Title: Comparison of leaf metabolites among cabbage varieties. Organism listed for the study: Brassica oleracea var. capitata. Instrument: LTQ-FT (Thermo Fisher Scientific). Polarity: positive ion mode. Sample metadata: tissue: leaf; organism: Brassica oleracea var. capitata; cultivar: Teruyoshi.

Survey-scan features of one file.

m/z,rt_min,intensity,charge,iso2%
376.038,5.62,6.6e4,-,-
311.001,5.62,4.7e4,-,-
235.180,5.68,1.3e5,-,-
810.917,5.78,3.4e5,1,-
811.419,5.78,1.6e5,-,-
810.399,5.78,8.1e4,-,-
378.035,5.78,5.6e4,-,-
309.004,5.78,4.8e4,-,-
236.184,5.78,4.3e4,-,-
235.181,6.16,8.9e5,-,-
376.043,6.16,5.4e5,-,-
609.267,6.16,1.4e5,-,-
609.301,6.16,1.3e5,-,-
427.095,6.26,5.5e4,-,-
1189.433,6.31,5.7e4,1,-
325.121,6.31,5.0e4,-,-
384.150,6.31,5.0e4,-,-
381.079,6.36,2.6e5,1,-
494.153,6.39,1.9e5,-,-
836.270,6.39,4.7e4,-,-
276.119,6.41,3.3e5,-,-
618.235,6.41,2.9e5,1,-
723.195,6.41,1.5e5,1,-
276.117,6.41,8.7e4,-,-
1065.311,6.41,7.9e4,-,-
361.153,6.41,7.6e4,-,-
276.114,6.41,5.9e4,-,-
432.171,6.41,4.7e4,-,-
458.186,6.44,3.4e5,-,-
685.239,6.44,9.9e4,-,-
489.192,6.44,9.5e4,1,-
490.170,6.44,5.8e4,-,-
702.234,6.44,5.3e4,-,-
458.182,6.44,5.0e4,-,-
490.176,6.47,4.4e5,1,-
1044.382,6.47,1.4e5,1,-
503.208,6.47,1.0e5,-,-
522.202,6.47,8.7e4,-,-
343.123,6.47,5.8e4,-,-
490.161,6.47,5.7e4,-,-
1386.497,6.47,5.3e4,1,-
832.292,6.47,4.6e4,-,-
446.186,6.47,4.5e4,-,-
360.150,6.50,5.9e5,-,-
702.265,6.50,3.6e5,1,-
235.181,6.50,1.1e5,-,-
360.141,6.50,8.7e4,-,-
360.146,6.50,8.4e4,-,-
606.187,6.50,5.6e4,-,-
504.192,6.54,4.1e5,-,-
264.071,6.54,3.4e5,1,-
264.066,6.54,6.4e4,-,-
677.179,6.57,1.0e5,-,-
623.214,6.57,9.5e4,1,-
264.070,6.57,7.6e4,-,-
380.032,6.57,6.5e4,1,-
644.143,6.57,4.7e4,-,-
325.113,6.65,1.3e5,-,-
263.016,6.71,1.0e5,-,-
1139.651,6.71,4.4e4,1,30
242.087,6.78,1.3e5,-,-
377.041,6.81,4.7e4,-,-
380.032,6.83,7.9e4,1,-
376.029,6.83,4.6e4,-,-
555.134,6.92,7.4e5,-,-
555.125,6.92,1.1e5,-,-
159.111,6.92,8.9e4,-,-
308.091,6.95,3.0e5,-,-
342.139,6.95,1.2e5,-,-
308.088,6.95,9.6e4,-,-
159.112,6.95,7.9e4,-,-
1495.761,6.95,4.5e4,-,-
236.183,7.06,4.8e4,-,-
377.041,7.08,4.8e4,-,-
235.180,7.27,1.7e5,-,-
376.029,7.27,5.3e4,-,-
380.032,7.43,9.4e4,-,-
377.041,7.43,5.2e4,-,-
266.232,7.68,4.6e4,-,-
377.041,7.83,4.9e4,-,-
377.041,8.13,5.0e4,-,-
210.061,8.33,6.8e4,-,-
235.180,8.96,1.4e5,1,-
235.180,9.27,1.4e5,-,-
235.180,9.71,1.4e5,-,-
308.091,10.03,7.5e5,-,-
308.088,10.03,1.9e5,-,-
308.085,10.03,1.4e5,-,-
438.055,10.03,1.2e5,-,-
437.971,10.22,6.3e4,-,-
210.061,10.27,1.7e5,-,-
437.972,10.27,8.7e4,-,-
409.019,10.30,1.1e5,-,-
402.087,10.30,9.6e4,1,-
438.980,10.30,5.6e4,-,-
210.061,10.33,1.5e5,-,-
235.180,10.40,1.4e5,-,-
332.134,10.76,4.2e4,1,-
259.092,10.84,1.2e5,1,-
377.041,10.84,5.0e4,-,-
171.076,10.87,7.1e4,-,-
307.083,11.23,7.2e4,-,-
469.353,11.93,4.3e4,1,-
173.126,12.04,8.8e4,1,-
810.398,12.04,4.8e4,-,-
173.128,12.07,4.0e5,1,-
173.127,12.07,8.8e4,1,-
132.102,12.07,4.6e4,-,-
173.128,12.10,4.4e5,1,-
1232.789,12.10,4.2e4,1,-
132.102,12.12,5.5e4,-,-
263.142,12.15,1.4e5,1,-
182.080,12.15,4.9e4,-,-
223.108,12.23,1.1e5,-,-
235.180,12.26,1.6e5,1,-
297.039,12.29,6.3e4,-,-
377.041,12.29,4.6e4,1,-
609.269,12.46,5.0e4,-,-
173.127,12.49,8.6e4,-,-
1232.789,12.49,5.2e4,1,-
173.128,12.52,4.0e5,1,-
384.222,12.52,2.8e5,-,-
173.126,12.52,7.7e4,-,-
384.219,12.52,5.3e4,-,-
132.102,12.52,4.6e4,-,-
384.213,12.52,4.3e4,-,-
173.128,12.55,3.9e5,1,-
270.154,12.79,1.8e5,-,-
253.128,12.79,1.1e5,-,-
505.248,12.79,8.0e4,-,-
270.153,12.79,4.5e4,-,-
323.069,12.82,4.5e4,-,-
206.102,12.90,4.4e4,-,-
342.140,12.93,7.0e4,-,-
781.260,13.00,5.8e4,-,-
798.287,13.00,5.2e4,-,-
391.084,13.15,4.7e4,-,-
235.181,13.36,1.7e5,1,-
379.038,13.36,4.3e4,-,-
469.353,13.49,5.7e4,1,-
325.139,13.73,1.0e6,1,-
325.136,13.73,2.3e5,1,-
325.132,13.73,1.4e5,1,-
326.142,13.73,1.3e5,-,-
379.038,14.05,4.7e4,-,-
540.612,14.08,5.1e4,-,-
235.180,14.18,1.9e5,-,-
337.160,14.36,4.8e4,-,-
412.196,14.49,1.9e5,1,-
506.186,14.49,6.2e4,1,-
191.121,14.54,4.6e4,-,-
163.090,14.59,8.1e4,-,-
146.063,14.59,4.5e4,-,-
311.142,14.64,8.1e5,1,3
311.140,14.64,1.8e5,1,15
311.136,14.64,1.2e5,1,23
207.113,14.66,5.3e5,1,-
166.086,14.66,3.8e5,1,-
207.110,14.66,9.1e4,1,-
166.084,14.66,7.5e4,-,-
166.087,14.66,6.9e4,-,-
166.085,14.66,6.4e4,-,-
207.112,14.69,8.1e4,1,-
236.184,14.72,4.5e4,-,-
471.103,14.78,9.5e4,-,-
429.132,14.89,6.9e4,1,-
536.197,15.02,4.3e4,1,-
442.207,15.06,2.9e5,1,-
442.201,15.06,4.6e4,-,-
442.194,15.06,4.2e4,-,-
220.118,15.12,6.9e4,-,-
354.078,15.20,2.0e5,1,-
609.256,15.20,6.7e4,-,-
236.184,15.29,4.8e4,-,-
472.217,15.45,1.1e5,1,-
469.353,15.53,4.6e4,1,-
485.119,15.74,5.1e5,-,-
487.115,15.74,8.6e4,-,-
485.104,15.74,7.3e4,1,-
235.180,15.80,2.3e5,-,-
810.414,15.90,2.0e5,2,-
379.038,15.99,5.6e4,-,-
236.184,15.99,4.9e4,-,-
540.612,16.02,5.2e4,-,-
235.180,16.13,2.4e5,-,-
1119.724,16.13,9.4e4,-,-
236.184,16.25,5.3e4,-,-
1118.721,16.32,1.3e5,-,-
379.038,16.32,5.5e4,-,-
448.193,16.47,5.5e4,-,-
355.102,16.59,7.9e5,1,2
355.099,16.59,1.5e5,1,13
355.094,16.59,1.2e5,1,-
235.180,16.64,2.5e5,1,-
726.223,16.64,1.2e5,1,-
380.032,16.64,1.1e5,-,-
372.128,16.64,6.8e4,-,-
379.038,16.70,5.9e4,-,-
266.232,16.80,4.4e4,-,-
1123.676,16.98,5.4e4,-,-
